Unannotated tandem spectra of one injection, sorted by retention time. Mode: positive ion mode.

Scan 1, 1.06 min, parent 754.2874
125.995[8]
126.053[18]
127.058[8]
138.056[33]
144.062[12]
168.068[18]
169.069[9]
186.079[59]
187.080[18]
204.087[14]
206.095[7]
268.047[7]
276.109[100]
277.115[36]
277.148[8]
295.124[7]
300.082[7]
365.075[13]
423.897[7]
444.376[7]
455.983[7]
462.027[9]
477.964[7]
479.189[9]
480.176[12]
548.598[8]
582.936[8]
583.506[10]
602.017[7]
615.974[7]
644.030[11]
693.921[8]
705.974[14]
711.945[8]
724.001[8]
729.922[14]

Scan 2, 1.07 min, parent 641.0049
264.101[12]
337.167[12]
356.932[7]
358.965[14]
361.037[6]
389.131[13]
392.004[14]
454.003[8]
454.329[8]
461.453[8]
461.656[6]
484.929[14]
504.450[8]
520.001[7]
539.981[13]
585.515[5]
601.935[8]
602.018[100]
602.869[14]
603.013[7]
604.053[8]
605.268[6]
606.125[14]
608.157[7]
622.037[14]
623.039[8]

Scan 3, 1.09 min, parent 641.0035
178.882[8]
270.141[14]
312.170[12]
317.113[12]
319.077[16]
438.924[14]
469.141[8]
473.264[10]
487.272[6]
499.025[6]
502.809[12]
518.997[12]
522.046[18]
537.997[8]
539.959[23]
558.096[15]
582.026[16]
599.961[8]
602.020[100]
603.036[7]
620.995[16]
622.055[17]
623.990[8]
634.643[20]
638.290[7]
640.997[36]

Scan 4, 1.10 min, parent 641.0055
120.980[9]
214.047[29]
233.025[30]
259.115[18]
348.030[15]
355.108[12]
375.032[24]
378.144[15]
421.239[23]
455.960[23]
512.045[20]
513.036[21]
525.303[15]
529.576[22]
532.119[12]
533.172[12]
542.231[18]
550.980[10]
562.020[19]
575.090[19]
575.269[13]
582.006[11]
602.022[100]
604.704[10]
619.966[27]
622.004[31]

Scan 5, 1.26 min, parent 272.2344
100.112[61]
104.056[7]
127.080[6]
141.100[7]
159.115[6]
199.184[8]
209.164[64]
210.161[13]
227.173[100]
228.167[12]
228.184[13]

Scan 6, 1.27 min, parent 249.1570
101.914[9]
142.153[7]
168.936[12]
184.088[7]
232.074[8]
247.146[12]
249.154[100]

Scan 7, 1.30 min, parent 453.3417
100.112[36]
101.115[7]
209.165[45]
210.163[6]
227.173[100]
228.177[17]
370.784[5]

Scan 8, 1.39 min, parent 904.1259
127.086[12]
215.972[9]
229.979[8]
246.069[12]
250.994[7]
255.064[16]
281.221[11]
283.105[32]
284.111[12]
296.967[9]
330.911[8]
360.213[11]
443.109[6]
460.544[8]
528.902[7]
565.101[7]
572.869[7]
573.099[9]
622.033[12]
644.013[100]
645.034[6]
645.994[7]
648.423[5]
653.900[9]
707.981[9]
745.857[8]
756.722[11]
801.137[7]
807.917[6]

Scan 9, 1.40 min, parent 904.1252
237.993[5]
263.048[9]
281.212[8]
283.105[31]
339.177[7]
341.951[5]
353.017[6]
365.023[6]
372.049[8]
445.063[5]
568.912[5]
583.360[5]
588.872[6]
595.165[4]
598.527[6]
616.265[5]
622.059[6]
628.171[4]
644.012[100]
645.024[12]
902.206[7]

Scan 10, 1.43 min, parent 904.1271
283.105[29]
284.120[6]
299.065[5]
346.137[7]
370.098[5]
426.038[5]
460.539[8]
462.553[7]
469.127[5]
492.661[4]
556.934[5]
631.580[7]
643.958[14]
644.011[100]
645.018[14]
707.108[5]

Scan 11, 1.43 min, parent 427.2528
98.054[20]
98.069[20]
167.119[15]
183.148[25]
184.153[13]
211.145[27]
217.119[100]
218.122[10]
237.103[12]
244.119[10]
252.999[13]
256.113[7]
266.005[12]
270.775[12]
280.200[10]
296.146[6]
299.067[28]
300.065[11]
314.171[62]
315.177[16]
315.206[21]
343.191[15]

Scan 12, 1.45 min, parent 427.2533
125.934[10]
155.147[14]
156.084[14]
159.123[17]
173.989[7]
183.063[8]
183.144[32]
193.099[10]
195.115[10]
210.132[4]
211.133[17]
217.116[100]
314.176[56]
314.258[12]
323.030[10]
335.091[16]
335.156[13]
339.185[11]
345.179[9]
358.081[10]

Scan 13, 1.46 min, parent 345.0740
161.100[12]
181.056[19]
183.030[6]
193.022[15]
202.054[12]
211.022[18]
226.738[11]
228.040[15]
236.878[10]
258.986[11]
261.122[16]
270.075[15]
299.057[28]
299.083[28]
299.144[13]
304.131[11]
317.079[100]
318.086[18]
318.185[8]
324.230[7]
335.097[24]
336.091[20]

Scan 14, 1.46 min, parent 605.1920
195.071[7]
238.019[8]
259.998[9]
299.069[100]
300.067[10]
317.034[13]
317.079[72]
331.098[17]
335.040[8]
335.087[29]
336.093[18]
338.082[6]
345.075[38]
353.106[11]
363.087[24]
365.088[11]
365.137[11]
403.051[4]
419.182[11]
430.026[9]
500.126[15]
554.445[5]
556.315[13]
560.184[9]

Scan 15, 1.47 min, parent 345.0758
105.027[10]
195.092[9]
202.031[5]
205.131[7]
215.056[7]
229.021[6]
256.152[6]
257.028[8]
261.170[7]
277.179[8]
283.103[7]
299.068[100]
300.081[23]
317.080[41]
318.094[5]
325.196[9]
335.093[24]
336.096[10]

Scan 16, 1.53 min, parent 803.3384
182.114[23]
280.090[15]
283.104[100]
284.095[14]
285.109[15]
299.044[13]
299.068[20]
317.056[14]
317.103[16]
339.131[12]
345.071[87]
346.084[35]
349.099[15]
350.138[17]
351.024[47]
352.027[14]
363.083[65]
382.358[25]
411.251[16]
465.021[15]
478.060[10]
486.139[15]
493.516[17]
516.581[15]
523.181[20]
524.006[15]
525.209[11]
541.195[22]
542.903[12]
602.035[19]
653.144[16]
657.925[10]
687.169[10]
705.970[9]
719.929[12]
801.391[18]

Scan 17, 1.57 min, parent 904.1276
219.104[10]
252.835[8]
254.826[8]
281.211[9]
283.105[51]
347.011[8]
353.021[12]
373.079[10]
377.000[9]
389.056[12]
397.996[7]
438.005[8]
441.907[10]
442.102[7]
467.808[7]
472.925[9]
497.082[8]
518.984[8]
529.050[10]
534.534[10]
539.960[8]
540.035[8]
545.036[7]
546.953[8]
590.110[9]
603.041[12]
643.828[9]
644.016[100]
645.015[29]
655.172[7]
668.014[15]
705.979[37]
706.995[8]
719.034[8]
724.005[19]
729.957[8]

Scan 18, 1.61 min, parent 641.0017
112.079[19]
232.133[8]
249.152[9]
250.810[9]
281.090[10]
329.943[7]
337.010[7]
353.101[19]
399.041[5]
410.384[7]
438.009[6]
445.988[12]
467.036[9]
518.031[11]
519.011[8]
538.011[12]
574.426[7]
583.026[5]
602.027[100]
602.079[18]
602.998[10]
604.037[9]
622.067[7]
623.232[5]
624.177[5]
631.020[10]
640.996[9]

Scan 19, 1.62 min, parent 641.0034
192.985[16]
215.027[11]
287.091[13]
295.009[17]
300.998[12]
310.972[13]
312.092[13]
317.073[15]
330.988[23]
356.025[10]
363.093[14]
395.981[12]
425.214[21]
427.252[12]
432.913[15]
444.175[8]
445.046[17]
469.180[7]
492.232[14]
494.581[21]
518.006[19]
523.736[9]
582.023[53]
598.972[16]
602.029[100]
603.023[38]
603.285[14]
603.987[7]
623.041[11]
637.260[15]
637.935[14]
641.004[45]

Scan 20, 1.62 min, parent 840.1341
217.019[7]
219.113[8]
252.804[4]
276.828[4]
286.841[4]
330.138[8]
364.979[5]
386.800[6]
391.000[6]
412.050[5]
443.077[5]
445.064[4]
463.997[4]
470.992[6]
485.325[5]
497.108[6]
560.957[4]
585.958[5]
599.938[7]
621.895[6]
622.029[12]
622.091[4]
644.014[100]
644.180[6]
645.020[15]
646.009[7]
660.025[6]

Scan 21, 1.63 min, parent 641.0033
189.046[8]
190.851[9]
251.962[6]
289.037[8]
310.976[7]
331.103[6]
348.031[7]
363.054[6]
393.955[5]
396.147[6]
403.149[8]
405.087[6]
409.183[5]
412.943[8]
448.896[6]
455.934[6]
471.232[6]
475.200[4]
488.223[7]
496.530[9]
525.192[5]
539.998[5]
558.026[6]
561.995[8]
569.260[6]
602.026[100]
602.137[7]
603.038[4]
604.046[7]
632.019[6]
637.259[6]

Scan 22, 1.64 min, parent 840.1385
203.061[5]
240.095[8]
257.024[4]
289.106[7]
338.016[8]
357.220[6]
374.090[8]
385.030[9]
410.844[7]
435.118[6]
445.134[5]
446.013[5]
447.028[4]
464.445[9]
484.551[5]
508.112[6]
517.224[5]
527.699[5]
540.842[4]
547.014[5]
587.057[5]
606.026[6]
607.545[5]
622.030[18]
623.040[10]
642.023[6]
643.888[7]
644.015[100]
645.020[14]
646.015[7]
677.964[4]
695.960[8]
713.975[4]
754.125[6]
768.014[5]
808.927[6]

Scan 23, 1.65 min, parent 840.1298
198.135[8]
217.096[7]
220.119[10]
221.127[5]
245.090[7]
252.820[9]
254.827[4]
362.264[4]
390.763[4]
444.842[6]
450.235[5]
450.951[7]
465.200[5]
476.937[7]
499.151[4]
500.015[7]
500.089[4]
537.798[10]
558.011[7]
584.925[5]
622.037[5]
622.131[7]
623.022[11]
626.994[6]
634.152[6]
643.899[6]
644.014[100]
645.023[28]
646.017[7]
684.746[5]
695.975[7]
713.964[5]
774.868[6]

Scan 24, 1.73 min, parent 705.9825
191.955[14]
252.022[8]
261.061[12]
287.086[9]
290.011[12]
366.815[16]
383.159[14]
393.972[10]
408.916[13]
416.977[14]
477.073[11]
477.939[12]
483.788[6]
492.744[14]
495.910[9]
497.205[13]
518.013[10]
527.965[7]
537.996[7]
541.994[7]
581.026[16]
581.952[8]
602.026[91]
603.027[12]
622.019[12]
622.755[10]
627.200[11]
637.975[16]
644.012[50]
644.979[9]
658.983[8]
666.987[7]
669.860[12]
685.979[34]
690.095[7]
705.976[100]

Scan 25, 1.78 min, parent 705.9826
189.964[7]
352.959[7]
384.082[9]
406.874[9]
407.413[7]
448.193[8]
531.063[12]
532.928[8]
540.007[10]
567.585[11]
572.917[11]
582.033[6]
601.923[7]
602.026[31]
604.029[9]
606.774[7]
613.097[9]
613.280[6]
621.943[6]
622.033[5]
623.022[13]
637.404[5]
644.008[77]
646.024[9]
646.604[6]
647.986[4]
659.076[6]
689.997[8]
703.980[5]
705.983[100]

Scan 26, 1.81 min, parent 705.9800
126.058[10]
249.139[12]
292.991[11]
380.889[8]
435.986[7]
468.418[10]
475.990[7]
489.126[7]
495.968[9]
518.018[9]
521.538[10]
529.975[14]
553.068[6]
601.954[6]
602.027[37]
603.027[10]
617.706[6]
622.012[10]
622.042[8]
627.107[10]
627.983[7]
638.043[7]
644.012[61]
644.924[5]
645.004[30]
646.028[8]
658.992[6]
659.978[6]
665.947[8]
671.040[12]
678.028[10]
685.955[23]
686.974[9]
687.985[8]
703.990[8]
705.982[100]

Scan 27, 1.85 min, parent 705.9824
337.098[11]
398.119[16]
455.996[14]
475.981[8]
481.985[11]
484.170[20]
499.970[6]
507.002[12]
515.962[6]
518.072[9]
527.468[9]
555.758[14]
582.011[14]
583.015[21]
584.711[11]
602.018[100]
603.037[8]
606.514[10]
614.133[9]
619.990[14]
622.033[12]
639.977[13]
644.017[61]
644.086[15]
645.017[46]
659.968[12]
661.962[10]
662.544[8]
664.801[14]
665.987[8]
666.967[15]
685.972[22]
686.958[14]
690.996[8]
705.991[90]

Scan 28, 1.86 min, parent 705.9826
174.976[12]
329.160[5]
374.092[6]
409.743[10]
416.987[12]
451.932[9]
455.980[8]
471.804[11]
518.012[5]
522.709[18]
535.800[12]
535.978[12]
540.006[12]
548.009[9]
571.983[7]
576.092[12]
582.010[13]
599.975[12]
601.925[7]
602.021[100]
603.009[5]
612.950[7]
622.018[9]
626.281[10]
633.300[9]
640.012[6]
644.012[55]
645.948[9]
646.006[14]
665.964[10]
669.226[5]
685.959[9]
686.027[9]
686.183[9]
689.945[9]
705.981[43]

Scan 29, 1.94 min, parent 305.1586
183.103[9]
186.854[10]
208.015[5]
237.022[8]
237.128[10]
244.906[8]
305.156[100]

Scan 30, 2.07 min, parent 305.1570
147.077[8]
170.063[10]
195.029[12]
264.903[5]
272.049[7]
288.085[12]
305.159[100]

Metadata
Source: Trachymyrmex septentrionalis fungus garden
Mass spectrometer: maXis
Preparation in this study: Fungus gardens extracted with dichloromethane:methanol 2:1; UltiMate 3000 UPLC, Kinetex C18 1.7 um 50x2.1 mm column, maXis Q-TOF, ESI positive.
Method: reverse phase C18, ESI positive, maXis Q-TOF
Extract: dichloromethane-methanol 2:1
Material: fungus garden
Latitude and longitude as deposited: 34.92 N, 79.35 W
Study: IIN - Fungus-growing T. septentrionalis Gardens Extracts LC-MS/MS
